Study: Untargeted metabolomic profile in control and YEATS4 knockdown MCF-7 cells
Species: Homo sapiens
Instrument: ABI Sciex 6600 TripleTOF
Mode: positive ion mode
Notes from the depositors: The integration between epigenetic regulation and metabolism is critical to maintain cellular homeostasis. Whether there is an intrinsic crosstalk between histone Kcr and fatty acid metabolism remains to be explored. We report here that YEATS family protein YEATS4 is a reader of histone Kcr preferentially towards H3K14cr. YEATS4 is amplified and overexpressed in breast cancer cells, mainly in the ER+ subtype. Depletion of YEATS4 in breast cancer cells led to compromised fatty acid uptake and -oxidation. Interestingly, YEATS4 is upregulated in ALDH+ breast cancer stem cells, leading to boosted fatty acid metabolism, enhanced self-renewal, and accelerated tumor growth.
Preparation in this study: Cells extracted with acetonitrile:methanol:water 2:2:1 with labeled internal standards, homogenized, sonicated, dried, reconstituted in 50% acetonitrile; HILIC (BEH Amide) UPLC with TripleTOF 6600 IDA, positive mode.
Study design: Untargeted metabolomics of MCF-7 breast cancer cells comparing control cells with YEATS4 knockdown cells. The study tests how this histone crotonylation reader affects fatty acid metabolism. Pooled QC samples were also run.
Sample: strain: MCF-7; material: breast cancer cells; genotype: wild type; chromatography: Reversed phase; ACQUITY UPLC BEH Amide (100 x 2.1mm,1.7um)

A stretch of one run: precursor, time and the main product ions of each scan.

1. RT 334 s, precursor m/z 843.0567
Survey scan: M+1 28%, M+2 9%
dominant: 433.023 515.028 | intermediate: 269.008 597.042 | minor: 351.016 679.045

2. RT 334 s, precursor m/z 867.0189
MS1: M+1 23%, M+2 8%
dominant: 538.991 621.003 703.005 | intermediate: 269.005 292.970 374.983 433.017 456.981 515.025 785.012 | minor: 187.001

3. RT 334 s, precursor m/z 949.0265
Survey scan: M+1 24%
dominant: 620.999 703.009 785.012 867.013 | intermediate: 269.008 456.984 538.988 | minor: 292.970 374.978 949.026

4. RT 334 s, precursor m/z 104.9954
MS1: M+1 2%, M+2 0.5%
dominant: 45.033 46.001 51.022 53.030 55.007 58.078 59.067 60.081 61.006 64.020 65.097 67.920 68.064 71.026 72.916 77.968 79.060 79.912 81.931 82.975 88.025 98.029

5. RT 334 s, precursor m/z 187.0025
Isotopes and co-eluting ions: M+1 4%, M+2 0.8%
dominant: 104.996

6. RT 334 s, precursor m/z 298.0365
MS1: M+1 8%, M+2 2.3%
dominant: 134.022 | minor: 104.997

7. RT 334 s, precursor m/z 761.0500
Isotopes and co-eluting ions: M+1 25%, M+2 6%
dominant: 269.008 433.023 515.031 | intermediate: 351.016 | minor: 187.002

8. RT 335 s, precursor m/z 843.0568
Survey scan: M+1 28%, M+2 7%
dominant: 433.020 515.028 | intermediate: 269.010 597.031 | minor: 351.016 679.040

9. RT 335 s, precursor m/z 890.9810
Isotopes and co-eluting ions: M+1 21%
dominant: 515.031 562.952 644.967 726.968 808.971 | intermediate: 187.006 269.012 398.943 433.023 480.942 685.961 727.479 767.965 890.983 | minor: 104.993 351.013 597.038 849.973

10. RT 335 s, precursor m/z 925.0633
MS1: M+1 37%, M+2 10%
dominant: 433.023 515.028 597.034 679.037 | intermediate: 269.008 761.052 843.051 | minor: 351.016 644.959

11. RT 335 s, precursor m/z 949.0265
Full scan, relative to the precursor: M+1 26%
dominant: 620.995 703.001 785.012 867.021 | intermediate: 269.012 456.987 515.028 538.991 | minor: 292.972 433.023 597.041 949.021

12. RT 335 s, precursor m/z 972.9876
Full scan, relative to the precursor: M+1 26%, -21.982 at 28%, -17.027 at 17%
dominant: 644.959 726.972 808.975 890.974 | intermediate: 269.012 562.962 620.998 702.994 767.977 785.008 849.994 867.025 931.975 972.991 | minor: 186.997 480.939 538.981 850.477 891.490

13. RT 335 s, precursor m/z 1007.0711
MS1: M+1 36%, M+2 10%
dominant: 515.028 679.040 761.048 843.063 | intermediate: 269.008 433.023 597.031 808.975 925.055 | minor: 726.964 890.974 1007.083

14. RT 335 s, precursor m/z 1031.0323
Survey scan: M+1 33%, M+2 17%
dominant: 703.001 785.012 867.021 949.025 | intermediate: 269.008 433.025 515.028 539.001 620.988 679.040 843.063 1031.021 | minor: 456.969 597.024 761.033

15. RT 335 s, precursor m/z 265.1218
dominant: 122.076 | intermediate: 81.046 144.055

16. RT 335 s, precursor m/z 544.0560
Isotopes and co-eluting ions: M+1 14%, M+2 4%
dominant: 134.022 298.036 | intermediate: 122.074 128.958 216.027 269.010 | minor: 144.050 187.004

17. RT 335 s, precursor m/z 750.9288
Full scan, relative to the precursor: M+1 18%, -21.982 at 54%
dominant: 504.910 586.913 668.923 | intermediate: 128.958 134.024 298.038 422.899 | minor: 292.970 545.924 627.924

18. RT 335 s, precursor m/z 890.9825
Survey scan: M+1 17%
dominant: 562.945 644.963 726.968 808.979 | intermediate: 187.004 269.008 480.946 685.969 767.977 768.467 890.970 | minor: 128.954 292.967 316.935 398.946 809.474 849.990

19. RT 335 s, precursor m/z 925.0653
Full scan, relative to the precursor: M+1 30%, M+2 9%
dominant: 433.020 515.031 597.038 679.044 | intermediate: 269.010 761.048 843.059 | minor: 351.008

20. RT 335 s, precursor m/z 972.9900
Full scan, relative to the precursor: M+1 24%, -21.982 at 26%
dominant: 726.968 808.975 849.977 890.983 | intermediate: 187.001 269.008 433.023 515.021 562.952 597.034 644.945 679.048 767.969 809.470 850.502 891.473 931.975 972.986 | minor: 398.937 480.942 761.052

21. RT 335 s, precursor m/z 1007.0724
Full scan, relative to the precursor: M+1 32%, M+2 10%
dominant: 515.034 597.031 679.048 761.056 843.051 | intermediate: 269.008 433.020 808.963 890.983 925.055 | minor: 726.964 1007.070

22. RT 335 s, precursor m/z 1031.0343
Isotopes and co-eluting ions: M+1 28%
dominant: 703.009 785.008 867.021 949.016 | intermediate: 269.008 433.011 515.024 538.994 620.998 679.051 843.063 1031.021 | minor: 597.034

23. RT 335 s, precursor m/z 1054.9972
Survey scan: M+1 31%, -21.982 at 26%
dominant: 808.971 890.987 972.986 | intermediate: 269.008 644.956 703.001 726.960 785.016 849.969 867.025 891.478 931.975 932.490 949.029 973.482 1013.981 1054.990 | minor: 187.002 562.962 620.992 1014.509 1031.021

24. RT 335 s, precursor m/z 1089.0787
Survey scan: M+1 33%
dominant: 515.028 597.034 679.044 761.052 843.059 925.063 | intermediate: 269.005 433.017 890.978 972.991 1007.074 1089.072 | minor: 762.064 808.979 931.971

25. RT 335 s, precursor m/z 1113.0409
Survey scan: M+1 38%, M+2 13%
dominant: 785.012 867.008 949.016 1031.031 | intermediate: 269.008 433.014 515.028 620.995 679.040 703.012 761.036 843.059 925.046 | minor: 539.007 597.021 950.017 1001.498 1007.083

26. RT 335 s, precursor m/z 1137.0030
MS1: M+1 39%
dominant: 972.982 1054.986 1137.001 | intermediate: 269.008 644.974 726.960 785.000 808.987 867.017 890.987 931.979 949.029 1013.990 1014.495 1031.017 1055.497 1095.984 1096.496 | minor: 433.014 515.031 932.486 973.495 1107.492

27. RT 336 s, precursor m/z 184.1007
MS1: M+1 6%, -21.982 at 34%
dominant: 49.055 49.986 52.986 53.925 58.044 59.076 59.977 60.911 62.949 63.894 79.936 83.001 86.097 98.054 102.094 106.895 111.968 113.881 115.015 116.009 118.112 120.021 124.073 125.030 125.877 126.074 129.117 159.092

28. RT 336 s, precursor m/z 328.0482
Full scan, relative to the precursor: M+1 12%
dominant: 120.006 164.033 | intermediate: 62.982

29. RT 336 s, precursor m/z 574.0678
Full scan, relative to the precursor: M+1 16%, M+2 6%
dominant: 164.033 328.049 | intermediate: 128.956 246.039 316.938 | minor: 269.007 292.974 350.019 432.037

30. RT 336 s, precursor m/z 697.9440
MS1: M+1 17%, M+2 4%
dominant: 128.956 316.935 398.937 | intermediate: 104.994 187.006 188.001 229.015 269.010 292.979 451.920 480.930 533.929 555.951 562.965 586.930 610.848 615.962 668.923 692.887

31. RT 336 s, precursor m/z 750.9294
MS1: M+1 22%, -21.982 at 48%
dominant: 504.906 586.913 | intermediate: 128.957 422.893 627.899 668.915 | minor: 186.998 269.003 292.979 340.895 545.900

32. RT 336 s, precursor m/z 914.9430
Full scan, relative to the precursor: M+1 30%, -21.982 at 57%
dominant: 668.926 750.927 791.933 832.928 | intermediate: 128.957 269.005 422.899 504.894 586.926 709.922 792.435 833.435 873.949

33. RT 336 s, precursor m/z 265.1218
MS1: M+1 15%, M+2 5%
dominant: 122.076 | intermediate: 81.046 144.055

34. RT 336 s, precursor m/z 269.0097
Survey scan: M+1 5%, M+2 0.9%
dominant: 104.996

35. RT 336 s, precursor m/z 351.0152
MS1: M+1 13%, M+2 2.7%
dominant: 104.996 | intermediate: 187.002

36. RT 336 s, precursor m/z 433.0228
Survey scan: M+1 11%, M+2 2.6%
dominant: 104.996 187.002 | minor: 269.007

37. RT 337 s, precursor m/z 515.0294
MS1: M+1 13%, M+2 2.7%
dominant: 187.002 269.010 | intermediate: 104.994

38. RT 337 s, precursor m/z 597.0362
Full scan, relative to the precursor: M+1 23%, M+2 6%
dominant: 269.010 | intermediate: 187.000 | minor: 104.996 433.022

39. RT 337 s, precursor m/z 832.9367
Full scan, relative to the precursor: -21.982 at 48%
dominant: 292.970 586.923 668.912 750.924 | intermediate: 128.957 187.000 374.971 422.899 504.903 622.845 709.926 832.949 | minor: 104.993 269.007 627.909 630.864

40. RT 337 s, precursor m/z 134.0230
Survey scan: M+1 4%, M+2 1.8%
dominant: 40.038 42.026 42.944 45.066 47.073 49.005 49.956 50.926 59.071 60.926 61.995 62.995 65.892 66.999 68.011 69.068 70.906 71.051 74.069 75.104 78.911 81.040 83.948 87.061 88.925 98.859 105.032 108.113

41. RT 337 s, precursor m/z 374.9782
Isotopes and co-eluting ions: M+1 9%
dominant: 128.957

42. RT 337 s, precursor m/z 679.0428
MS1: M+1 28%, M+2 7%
dominant: 269.012 433.025 | intermediate: 128.956 187.000 351.019 515.028 | minor: 504.910

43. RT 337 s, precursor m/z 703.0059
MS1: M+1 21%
dominant: 292.972 374.977 456.984 | intermediate: 128.956 538.984 | minor: 269.012

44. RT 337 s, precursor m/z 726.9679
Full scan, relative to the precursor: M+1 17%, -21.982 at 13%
dominant: 398.935 480.949 562.948 | intermediate: 128.954 234.927 292.975 316.933 374.983 456.984 644.959 | minor: 269.014 539.001 605.823

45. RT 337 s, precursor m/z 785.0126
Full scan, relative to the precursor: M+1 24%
dominant: 292.975 374.977 456.981 538.991 620.995 | intermediate: 128.956 480.952 562.948 702.993 | minor: 398.937

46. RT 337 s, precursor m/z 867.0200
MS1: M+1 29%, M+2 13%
dominant: 538.987 620.991 703.008 | intermediate: 128.959 269.010 292.972 374.977 456.984 480.952 562.958 644.966 675.843 716.852 726.979 785.023 804.775 | minor: 398.943 623.351 682.968 683.942 684.894 687.394 698.823 717.341 736.418 744.905 746.844 822.896

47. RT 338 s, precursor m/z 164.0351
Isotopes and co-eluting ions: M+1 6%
dominant: 62.984

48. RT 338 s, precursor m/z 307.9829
dominant: 128.957

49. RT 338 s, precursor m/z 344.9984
dominant: 104.995 141.992 | intermediate: 128.962 180.982 186.018 239.007 262.993 | minor: 120.003 209.982

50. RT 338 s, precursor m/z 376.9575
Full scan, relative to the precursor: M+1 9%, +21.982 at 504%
dominant: 128.957 | intermediate: 234.925

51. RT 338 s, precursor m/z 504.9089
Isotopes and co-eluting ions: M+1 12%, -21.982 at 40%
dominant: 340.895 | intermediate: 128.956 234.925 316.935 422.905 | minor: 341.045 383.004
